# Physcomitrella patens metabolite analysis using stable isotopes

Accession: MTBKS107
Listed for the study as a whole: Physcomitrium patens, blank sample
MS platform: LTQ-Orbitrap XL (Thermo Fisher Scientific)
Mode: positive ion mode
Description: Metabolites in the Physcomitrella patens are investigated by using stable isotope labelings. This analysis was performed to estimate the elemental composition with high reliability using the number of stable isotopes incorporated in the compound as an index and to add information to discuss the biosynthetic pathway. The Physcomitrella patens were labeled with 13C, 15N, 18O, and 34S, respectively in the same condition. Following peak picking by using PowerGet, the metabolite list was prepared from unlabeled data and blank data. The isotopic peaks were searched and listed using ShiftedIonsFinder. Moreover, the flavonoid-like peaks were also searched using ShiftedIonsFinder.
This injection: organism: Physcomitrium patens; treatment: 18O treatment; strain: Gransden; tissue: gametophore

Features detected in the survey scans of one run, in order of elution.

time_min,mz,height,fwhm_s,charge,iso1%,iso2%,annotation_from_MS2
4.71,151.035,2.1e7,16,1,13,14,
4.71,110.009,8.3e6,9,1,13,14,
4.71,128.019,3.0e6,8,1,3,15,
4.71,169.046,2.5e6,6,1,5,14,
4.71,197.041,8.6e5,19,1,7,14,
4.73,265.016,3.2e6,17,1,26,30,
4.73,242.000,1.5e6,17,1,24,29,
4.73,149.953,1.3e6,12,-,-,-,
4.76,223.989,2.8e6,17,1,27,28,
4.76,128.019,2.4e6,11,1,4,19,
4.76,263.933,1.4e6,21,1,16,75,
4.78,156.014,3.0e6,21,1,4,14,
4.78,304.960,9.5e5,21,1,5,62,
4.84,110.009,8.1e6,10,1,12,-,
4.84,128.019,2.9e6,5,1,13,-,
4.89,128.019,2.2e6,7,1,17,-,
4.89,153.033,2.0e6,13,-,-,-,
4.92,151.035,1.5e7,10,-,-,-,
4.92,110.009,4.5e6,7,-,-,-,
4.92,151.950,9.3e5,19,-,-,-,
5.01,110.009,3.2e6,10,-,-,-,
5.01,149.953,1.9e6,19,1,3,57,
5.01,190.979,1.8e6,28,1,5,58,
5.01,156.014,8.5e5,10,-,-,-,
5.32,212.842,3.2e6,7,-,-,-,
5.32,296.804,1.6e6,7,-,-,-,
5.32,380.765,1.2e6,8,-,-,-,
5.35,122.924,5.9e6,7,-,-,-,
5.35,124.923,1.1e6,7,-,-,-,
5.37,206.886,5.9e6,7,1,3,24,
5.43,122.925,9.9e6,8,1,1,16,
5.43,290.847,9.0e6,10,1,4,27,
5.43,542.732,3.3e6,10,1,6,50,
5.43,458.770,3.0e6,10,1,5,40,
5.43,374.809,2.4e6,10,1,4,35,
5.43,626.693,1.6e6,8,1,7,56,
5.43,710.654,1.3e6,8,1,14,63,
5.43,794.616,1.1e6,8,1,26,75,
5.43,274.873,8.6e5,12,-,-,-,
5.49,632.659,8.7e5,8,-,-,-,
5.51,380.775,2.5e6,10,1,2,40,
5.51,464.736,1.5e6,10,-,-,-,
5.54,174.896,6.1e6,7,-,-,-,
5.54,212.852,5.8e6,9,-,-,-,
5.54,296.813,4.3e6,10,-,-,-,
5.54,348.785,2.9e6,7,-,-,-,
5.54,310.829,2.5e6,7,-,-,-,
5.54,432.746,2.4e6,7,-,-,-,
5.54,484.717,1.4e6,7,-,-,-,
5.54,516.707,1.4e6,7,-,-,-,
5.54,568.679,1.3e6,7,-,-,-,
5.54,214.850,1.3e6,9,-,-,-,
5.54,298.811,1.1e6,10,-,-,-,
5.54,446.762,1.1e6,7,-,-,-,
5.54,434.744,8.5e5,7,-,-,-,
5.60,122.924,9.1e6,10,-,-,-,
5.60,286.784,9.4e5,5,-,-,-,
5.60,370.746,9.1e5,5,-,-,-,
5.63,280.819,4.3e6,7,-,-,-,
5.63,282.816,2.7e6,7,-,-,-,
5.63,114.893,1.7e6,10,-,-,-,
5.63,364.780,1.1e6,7,-,-,-,
5.63,354.751,1.0e6,5,-,-,-,
5.66,270.790,2.4e6,7,-,-,-,
5.66,272.787,2.4e6,7,-,-,-,
5.66,196.857,2.3e6,9,-,-,-,
5.66,189.160,2.0e6,7,1,8,-,
5.66,186.828,1.2e6,7,-,-,-,
5.66,356.749,1.1e6,5,-,-,-,
5.66,262.758,9.0e5,7,-,-,-,
5.66,344.722,8.7e5,7,-,-,-,
5.66,430.681,8.6e5,5,-,-,-,
5.66,346.720,8.6e5,7,-,-,-,
5.69,181.962,9.5e5,7,-,-,-,
5.72,208.973,2.6e6,7,-,-,-,
5.72,198.124,1.6e6,7,-,-,-,
5.72,282.905,8.8e5,7,-,-,-,
5.74,106.050,1.4e6,6,-,-,-,
5.74,222.029,1.1e6,6,-,-,-,
5.77,133.060,1.5e7,6,-,-,-,
5.77,134.045,3.8e6,11,1,5,2,
5.77,184.073,1.2e6,9,1,5,-,
5.80,133.561,2.8e6,8,-,-,-,
5.80,122.071,2.5e6,5,1,7,-,
5.80,265.107,1.8e6,8,-,-,-,
5.80,266.110,1.5e6,9,1,12,36,
5.80,265.117,1.4e6,9,1,14,51,
5.80,265.105,1.0e6,11,-,-,-,
5.80,265.119,9.5e5,8,1,19,72,
5.80,134.057,8.7e5,8,-,-,-,
5.82,265.112,1.0e8,11,1,13,4,C12H17N4OS+
5.82,147.076,2.5e7,9,1,5,1,
5.82,133.060,2.2e7,6,-,-,-,
5.82,185.032,3.8e6,8,1,6,8,
5.82,293.146,9.4e5,9,1,14,-,
5.82,565.194,9.3e5,8,1,24,36,
5.85,144.048,1.3e6,8,-,-,-,
5.90,258.110,6.0e6,12,1,8,5,
5.90,296.066,2.5e6,8,1,7,7,
5.92,120.066,8.8e6,6,1,4,-,
5.92,104.107,3.4e6,9,1,5,-,
5.95,104.107,4.0e6,5,1,5,-,
5.97,120.066,9.4e6,9,1,4,-,
5.97,130.050,3.8e6,9,1,7,2,
6.00,148.060,5.3e7,8,1,5,1,
6.00,262.103,2.2e7,11,1,10,6,
6.00,130.050,4.6e6,9,1,6,2,
6.00,523.200,2.7e6,9,1,19,10,
6.00,295.114,1.3e6,8,1,10,-,
6.00,102.055,9.1e5,12,1,5,-,
6.05,300.059,3.5e6,12,1,9,7,
6.13,104.071,2.3e6,8,1,6,-,
6.13,324.115,2.0e6,14,1,8,-,
6.13,280.125,1.9e6,7,1,8,-,
6.16,177.062,4.0e7,12,1,5,1,
6.16,134.056,4.7e6,11,1,3,1,
6.16,118.086,9.5e5,9,-,-,-,
6.19,215.018,5.4e6,17,-,-,-,
6.22,177.062,4.7e7,13,1,4,1,
6.22,353.116,1.8e7,11,1,8,2,
6.22,529.171,2.7e6,9,1,13,2,
6.22,705.226,2.3e6,9,1,16,4,
6.22,881.280,1.0e6,9,1,24,7,
6.22,1057.335,8.8e5,9,1,28,8,
6.31,121.072,2.1e6,9,1,2,-,
6.31,427.095,1.6e6,9,1,15,12,
6.31,244.093,1.1e6,9,1,9,-,
6.34,191.103,5.6e6,7,1,8,2,
6.37,681.231,6.2e6,7,1,24,24,
6.37,543.132,2.9e6,7,1,20,21,
6.40,522.203,1.5e6,7,1,21,23,
6.40,780.288,1.1e6,5,1,31,29,
6.43,519.178,3.4e6,7,1,18,16,
6.43,116.071,1.2e6,5,1,11,-,
6.43,134.081,1.2e6,5,1,5,9,
6.46,276.119,2.1e7,8,1,11,3,
6.46,286.092,1.0e7,8,1,13,8,
6.46,618.235,2.4e6,7,1,25,20,
6.48,458.187,9.3e5,7,1,15,16,
6.51,325.113,4.9e6,17,1,14,14,
6.51,381.079,3.8e6,10,1,14,14,
6.51,360.150,3.8e6,10,-,-,-,
6.51,343.123,2.1e6,12,1,13,13,
6.51,161.092,1.1e6,8,1,6,-,
6.51,163.060,9.9e5,23,1,8,9,
6.51,685.240,8.7e5,15,1,30,34,
6.57,196.064,3.1e7,7,1,0,4,
6.57,256.096,5.8e6,9,1,7,-,
6.57,354.108,3.1e6,12,1,11,4,
6.57,311.127,1.4e6,9,1,11,-,
6.59,197.067,1.9e6,12,1,11,4,
6.62,391.120,5.1e7,9,1,12,9,
6.62,196.064,2.7e7,10,1,0,4,
6.62,586.177,8.4e6,7,1,18,12,
6.62,234.020,1.8e6,14,-,-,-,
6.62,429.076,1.8e6,9,1,14,8,
6.62,308.127,1.6e6,9,1,12,18,
6.62,624.133,1.3e6,7,1,19,17,
6.62,400.175,9.9e5,7,1,15,-,
6.65,241.122,2.0e6,12,1,9,4,
6.65,213.090,1.8e6,10,1,6,4,
6.65,555.207,1.7e6,12,1,14,13,
6.65,372.118,1.2e6,14,1,12,5,
6.65,329.138,1.0e6,7,1,10,-,
6.65,576.136,9.0e5,16,1,21,16,
6.68,399.143,3.1e6,9,1,14,3,
6.71,204.087,5.9e6,7,1,8,3,
6.71,205.118,2.1e6,11,1,8,15,
6.74,269.153,1.1e6,9,1,11,-,
6.77,702.266,9.2e5,17,1,22,31,
6.80,322.143,8.6e5,7,-,-,-,
6.83,198.089,2.3e6,7,-,-,-,
6.83,296.134,2.3e6,7,-,-,-,
6.83,238.038,1.4e6,5,-,-,-,
6.83,425.152,1.1e6,5,1,13,-,
6.83,580.154,9.3e5,7,-,-,-,
6.86,256.082,5.0e7,8,1,11,5,
6.86,206.102,7.5e6,7,1,9,2,
6.86,230.096,3.6e6,7,1,18,-,
6.86,249.108,1.3e6,8,-,-,-,
6.86,140.082,1.1e6,6,-,-,-,
6.86,219.098,9.8e5,8,-,-,-,
6.86,203.103,9.1e5,7,-,-,-,
6.86,142.092,8.9e5,5,-,-,-,
6.88,177.039,7.2e6,9,1,6,11,
6.88,277.103,5.0e6,6,1,11,5,
6.88,339.092,3.9e6,16,1,14,19,
6.88,405.162,3.0e6,8,1,19,5,
6.88,677.177,2.3e6,8,-,-,-,
6.88,386.067,1.3e6,6,-,-,-,
6.88,224.014,1.2e6,6,-,-,-,
6.88,307.083,1.1e6,16,-,-,-,
6.88,149.100,9.2e5,6,-,-,-,
6.88,615.188,9.0e5,6,-,-,-,
6.91,456.171,1.1e7,8,1,18,17,
6.91,313.143,1.7e6,8,-,-,-,
6.91,256.129,1.5e6,9,1,11,10,
6.94,460.203,3.2e6,11,1,21,15,
6.94,229.155,9.9e5,14,1,12,-,
6.96,118.086,2.4e7,9,1,7,1,
